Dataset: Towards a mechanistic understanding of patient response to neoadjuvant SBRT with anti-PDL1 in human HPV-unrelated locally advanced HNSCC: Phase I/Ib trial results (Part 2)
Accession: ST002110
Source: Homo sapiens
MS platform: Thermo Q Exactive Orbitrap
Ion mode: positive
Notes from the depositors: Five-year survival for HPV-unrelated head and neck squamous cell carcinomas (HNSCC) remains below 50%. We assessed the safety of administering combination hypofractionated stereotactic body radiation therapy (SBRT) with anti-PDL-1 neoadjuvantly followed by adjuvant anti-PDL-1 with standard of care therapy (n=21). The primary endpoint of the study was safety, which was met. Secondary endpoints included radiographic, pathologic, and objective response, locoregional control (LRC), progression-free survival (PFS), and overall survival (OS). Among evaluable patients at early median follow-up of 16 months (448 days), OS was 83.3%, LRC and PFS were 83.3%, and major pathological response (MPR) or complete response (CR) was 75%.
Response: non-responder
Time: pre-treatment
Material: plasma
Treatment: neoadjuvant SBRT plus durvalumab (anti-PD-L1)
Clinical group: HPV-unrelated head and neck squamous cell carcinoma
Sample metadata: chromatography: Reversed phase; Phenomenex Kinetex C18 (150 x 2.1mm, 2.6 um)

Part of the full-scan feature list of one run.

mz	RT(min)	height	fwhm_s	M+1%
127.075	0.84	4.8e4	15	-
131.985	0.84	4.1e4	5	-
406.030	0.84	4.1e4	11	-
153.127	0.84	3.4e4	4	-
129.980	0.84	6.5e4	7	-
255.232	0.84	5.3e4	58	-
236.089	0.84	4.0e4	4	-
162.034	0.84	3.9e4	5	-
233.138	0.85	5.0e4	4	-
354.011	0.85	2.7e5	14	-
86.060	0.85	2.3e5	22	-
116.107	0.85	2.0e5	6	-
629.105	0.85	1.8e5	13	39
131.534	0.85	1.8e5	2	-
114.055	0.85	1.6e5	8	-
236.957	0.85	1.5e5	27	-
187.096	0.85	1.2e5	36	-
134.118	0.85	1.2e5	5	-
98.096	0.85	7.1e4	9	-
130.978	0.85	6.3e4	6	-
921.195	0.85	5.6e4	3	-
196.091	0.85	5.1e4	20	-
220.051	0.85	5.0e4	7	-
696.019	0.85	4.1e4	2	-
107.019	0.85	4.1e4	3	-
128.071	0.85	4.0e4	3	-
139.112	0.85	3.8e4	9	-
155.107	0.86	6.1e4	55	-
127.979	0.86	4.7e4	10	-
132.983	0.86	3.9e4	6	-
85.028	0.86	3.5e4	12	-
229.154	0.87	1.6e5	15	-
137.046	0.87	1.5e5	2	-
133.032	0.87	1.5e5	2	-
231.007	0.87	6.9e4	3	-
202.029	0.87	5.8e4	4	-
129.018	0.87	5.2e4	8	-
186.993	0.87	4.7e4	9	-
216.018	0.87	4.5e4	3	-
335.978	0.87	4.5e4	4	-
104.053	0.87	4.5e4	1	-
134.081	0.87	3.5e4	4	-
139.003	0.87	3.3e4	3	-
189.980	0.87	3.1e4	1	-
205.028	0.88	1.5e5	2	-
148.097	0.88	1.3e5	8	-
192.068	0.88	8.6e4	2	-
193.034	0.88	8.0e4	6	-
187.985	0.88	7.6e4	4	-
174.034	0.88	6.2e4	4	-
175.024	0.88	5.9e4	7	-
156.024	0.88	5.6e4	3	-
246.055	0.88	5.6e4	2	-
179.092	0.88	5.3e4	6	-
119.049	0.88	5.3e4	3	-
230.982	0.88	4.4e4	4	-
73.065	0.88	4.1e4	55	-
159.084	0.88	2.7e4	3	-
165.055	0.88	3.2e5	3	-
96.044	0.88	2.1e5	3	-
229.012	0.88	1.9e5	4	-
123.044	0.88	1.4e5	6	-
147.044	0.88	7.2e4	2	-
233.982	0.88	6.4e4	1	-
322.076	0.88	5.4e4	7	-
230.009	0.88	3.2e4	4	-
162.076	0.88	3.0e4	4	-
101.096	0.88	2.7e4	2	-
219.047	0.89	2.2e5	58	-
185.153	0.89	2.8e4	2	-
95.085	0.89	4.7e4	55	-
215.128	0.90	1.1e5	57	-
348.014	0.90	1.0e5	25	-
695.018	0.90	9.1e4	15	-
169.097	0.90	8.8e4	5	-
79.018	0.90	5.8e4	41	-
462.175	0.90	4.4e4	3	-
691.012	0.90	3.9e4	8	-
290.977	0.90	3.9e4	2	-
78.999	0.90	3.7e4	4	-
199.180	0.90	3.6e4	2	-
130.123	0.90	3.5e4	8	-
122.060	0.90	3.3e4	54	-
465.968	0.90	3.3e4	3	-
235.169	0.90	3.3e4	2	-
69.070	0.91	4.8e4	21	-
241.154	0.91	4.1e4	3	-
324.001	0.91	3.6e4	12	-
190.987	0.92	3.1e4	6	-
344.013	0.93	3.3e5	30	-
237.954	0.93	1.1e5	35	-
214.003	0.93	8.5e4	13	-
708.037	0.93	5.0e4	16	-
126.091	0.93	4.1e4	21	-
139.087	0.93	4.0e4	22	-
252.943	0.93	3.6e4	52	-
227.200	0.93	3.1e4	7	-
125.107	0.93	1.7e5	23	-
142.991	0.93	1.2e5	60	-
338.016	0.93	6.5e4	38	-
113.060	0.93	5.4e4	25	-
92.071	0.93	4.5e4	24	-
538.035	0.93	3.9e4	14	-
127.087	0.93	3.8e4	14	-
113.107	0.93	3.1e4	3	-
140.996	0.94	2.8e5	61	-
172.977	0.94	2.8e5	15	-
372.022	0.94	2.3e5	32	-
302.020	0.94	2.3e5	32	-
363.036	0.94	1.6e5	25	-
434.991	0.94	8.7e4	11	-
162.149	0.94	8.5e4	19	-
694.019	0.94	4.9e4	17	-
388.020	0.94	4.1e4	3	-
182.014	0.94	4.0e4	10	-
183.102	0.94	4.0e4	49	-
83.085	0.94	3.7e4	25	-
176.055	0.94	3.7e4	20	-
224.988	0.94	3.4e4	3	-
129.055	0.94	3.4e4	5	-
417.962	0.94	3.4e4	3	-
101.096	0.94	3.4e4	7	-
696.018	0.94	3.1e4	2	-
105.091	0.94	2.9e4	16	-
135.117	0.94	2.7e4	3	-
185.154	0.94	2.6e4	5	-
117.066	0.94	4.4e4	48	-
123.117	0.94	3.4e4	3	-
137.096	0.96	3.0e4	2	-
102.535	0.96	2.8e4	6	-
291.951	0.96	3.9e4	5	-
115.095	0.96	2.9e4	4	-
70.013	0.97	3.6e4	8	-
138.980	0.97	2.9e4	2	-
97.040	0.97	2.8e4	6	-
175.012	0.97	2.0e5	11	-
175.511	0.97	1.7e5	19	-
716.022	0.97	3.6e4	10	-
199.999	0.97	2.8e4	2	-
101.011	0.98	2.9e4	2	-
100.087	0.99	6.2e4	34	-
290.977	0.99	3.4e4	35	-
241.154	0.99	2.5e4	3	-
134.106	1.00	3.5e4	8	-
388.020	1.00	2.3e4	2	-
174.012	1.00	3.4e4	2	-
331.915	1.00	2.6e4	2	-
153.998	1.01	4.2e4	19	-
96.515	1.01	3.7e4	5	-
99.080	1.01	3.2e4	17	-
159.083	1.01	2.7e4	3	-
109.515	1.01	9.9e4	36	-
477.104	1.01	5.6e4	10	-
141.102	1.01	5.5e4	25	-
369.351	1.01	3.8e4	23	-
101.011	1.01	3.8e4	4	-
220.051	1.01	2.9e4	8	-
235.169	1.01	2.9e4	5	-
137.964	1.01	2.6e4	8	-
126.055	1.01	2.4e4	2	-
78.999	1.02	3.5e4	7	-
201.976	1.02	2.9e4	6	-
447.106	1.03	4.8e4	2	-
244.997	1.03	3.9e4	7	-
488.960	1.03	3.6e4	29	-
129.018	1.03	2.8e4	5	-
145.134	1.04	1.1e5	21	-
194.117	1.04	8.6e4	8	-
120.102	1.04	6.1e4	27	-
336.018	1.04	5.7e4	38	-
247.143	1.04	4.5e4	8	-
691.011	1.04	4.1e4	8	-
339.011	1.04	3.8e4	37	-
118.978	1.04	3.6e4	42	-
139.112	1.04	3.2e4	13	-
155.070	1.04	2.9e4	29	-
125.060	1.04	2.9e4	3	-
128.071	1.04	3.9e4	29	-
373.015	1.05	9.6e4	34	-
100.039	1.05	5.9e4	39	-
196.045	1.05	3.0e4	14	-
153.033	1.05	2.6e4	9	-
370.023	1.05	1.4e5	35	-
328.160	1.05	4.4e4	21	-
101.011	1.05	3.2e4	3	-
630.107	1.05	3.1e4	3	-
214.988	1.05	3.0e4	3	-
391.986	1.05	2.8e4	2	-
127.039	1.05	2.7e4	8	-
196.024	1.05	2.6e4	3	-
138.480	1.06	4.0e4	42	-
167.056	1.06	3.6e4	11	-
157.097	1.06	3.3e4	15	-
389.972	1.06	2.6e4	2	-
369.024	1.06	1.5e5	33	-
393.001	1.06	1.0e5	31	-
100.014	1.06	9.2e4	51	-
83.068	1.06	7.3e4	22	-
243.027	1.06	3.9e4	10	-
116.524	1.06	3.9e4	4	-
